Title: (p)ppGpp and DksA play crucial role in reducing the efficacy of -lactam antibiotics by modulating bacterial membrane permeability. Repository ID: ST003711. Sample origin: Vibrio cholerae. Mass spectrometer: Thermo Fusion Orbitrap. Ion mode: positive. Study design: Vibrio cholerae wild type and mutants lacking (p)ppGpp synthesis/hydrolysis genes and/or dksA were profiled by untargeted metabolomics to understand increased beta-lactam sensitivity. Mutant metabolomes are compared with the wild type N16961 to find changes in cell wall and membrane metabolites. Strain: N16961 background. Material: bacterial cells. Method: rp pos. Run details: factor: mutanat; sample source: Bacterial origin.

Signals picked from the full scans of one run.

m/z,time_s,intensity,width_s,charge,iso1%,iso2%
447.2509,650,1.5e4,14,-,-,-
391.2245,650,1.4e4,25,-,-,-
399.2719,650,9.6e3,23,-,-,-
144.1383,650,9.5e3,48,-,-,-
328.3211,650,9.5e3,7,-,-,-
696.4726,651,3.8e4,18,2,97,-
485.2894,651,2.0e4,11,-,-,-
200.2009,651,1.5e4,12,-,-,-
352.7263,651,1.3e4,16,-,-,-
664.7011,651,1.2e4,18,-,-,-
705.4609,651,1.0e4,11,-,-,-
691.9514,651,8.2e3,11,-,-,-
727.4608,653,4.3e4,9,1,60,-
366.3732,653,4.2e4,12,1,30,-
282.2792,653,3.5e4,11,-,-,-
608.4292,653,3.3e4,9,-,-,-
771.4876,653,3.1e4,7,-,-,-
683.4640,653,2.9e4,16,2,68,-
414.3216,653,2.9e4,7,-,-,-
485.3476,653,2.4e4,7,-,-,-
350.2666,653,2.2e4,7,-,-,-
669.0659,653,1.9e4,11,-,-,-
441.3211,653,1.7e4,7,-,-,-
438.7867,653,1.7e4,7,-,-,-
664.2822,653,1.3e4,12,-,-,-
764.4170,653,1.1e4,14,-,-,-
708.4555,653,9.8e3,14,-,-,-
313.1987,653,7.3e3,21,-,-,-
467.2770,653,7.2e3,12,-,-,-
285.2425,655,4.1e4,9,-,-,-
573.4002,655,2.7e4,7,-,-,-
617.4269,655,2.3e4,7,-,-,-
675.4754,655,1.5e4,11,2,76,-
120.0198,655,6.6e3,18,-,-,-
261.2214,657,4.1e4,30,-,-,-
360.2486,657,2.3e4,18,-,-,-
711.9702,657,1.6e4,14,-,-,-
351.2505,657,1.0e4,36,-,-,-
724.5114,657,9.6e3,66,-,-,-
127.1118,657,6.9e3,25,-,-,-
350.7150,659,3.3e4,12,2,36,-
168.9802,659,1.6e4,179,-,-,-
758.5689,659,1.5e4,50,-,-,-
445.1707,659,1.5e4,14,-,-,-
342.7262,659,1.5e4,14,-,-,-
352.7393,659,1.4e4,16,-,-,-
987.3911,659,9.4e3,12,-,-,-
217.1799,659,8.2e3,46,-,-,-
151.0452,659,8.2e3,21,-,-,-
732.5457,660,4.2e4,9,1,33,-
583.4417,660,4.0e4,7,-,-,-
450.3190,660,3.7e4,5,-,-,-
627.4674,660,3.1e4,7,-,-,-
186.0042,660,2.6e4,11,-,-,-
678.5073,660,2.1e4,20,1,63,-
671.4945,660,2.0e4,7,-,-,-
776.5729,660,1.6e4,11,-,-,-
344.2256,660,1.5e4,11,-,-,-
781.5274,660,1.3e4,11,-,-,-
443.8075,660,1.3e4,11,-,-,-
421.7942,660,1.2e4,11,-,-,-
521.4563,660,1.1e4,20,-,-,-
515.2609,660,1.0e4,7,-,-,-
415.1826,660,7.9e3,12,-,-,-
376.1741,662,2.9e4,12,-,-,-
737.5012,662,2.9e4,7,-,-,-
996.6595,662,7.9e3,28,-,-,-
614.5725,664,2.7e4,28,1,53,-
642.6037,664,2.1e4,7,-,-,-
543.8846,664,1.9e4,7,-,-,-
525.4789,664,1.3e4,32,-,-,-
314.2771,664,1.1e4,16,-,-,-
610.5402,666,3.8e4,25,1,40,-
615.4963,666,3.4e4,18,1,54,-
235.2056,666,2.5e4,9,-,-,-
648.4685,666,1.0e4,11,-,-,-
736.8421,666,8.2e3,16,-,-,-
97.1012,666,6.0e3,12,-,-,-
298.3104,667,3.1e4,7,-,-,-
749.5337,667,2.7e4,27,1,62,-
766.5594,667,2.6e4,68,-,-,-
372.2931,667,2.0e4,28,-,-,-
714.5066,667,2.0e4,25,-,-,-
451.4259,667,1.8e4,7,-,-,-
321.3153,667,1.8e4,7,-,-,-
567.4988,667,1.3e4,23,-,-,-
397.1721,667,1.2e4,9,-,-,-
722.1662,667,1.2e4,12,-,-,-
699.5947,667,1.2e4,60,-,-,-
548.4753,667,7.6e3,9,-,-,-
552.4964,667,7.3e3,21,-,-,-
609.3980,667,7.1e3,7,-,-,-
319.2844,669,4.2e4,7,-,-,-
771.5157,669,3.7e4,25,1,55,-
336.3108,669,3.1e4,11,-,-,-
680.4869,669,2.5e4,7,1,34,-
280.2635,669,2.4e4,7,-,-,-
713.5152,669,1.7e4,23,-,-,-
508.5454,669,1.6e4,71,-,-,-
528.4987,669,1.6e4,11,-,-,-
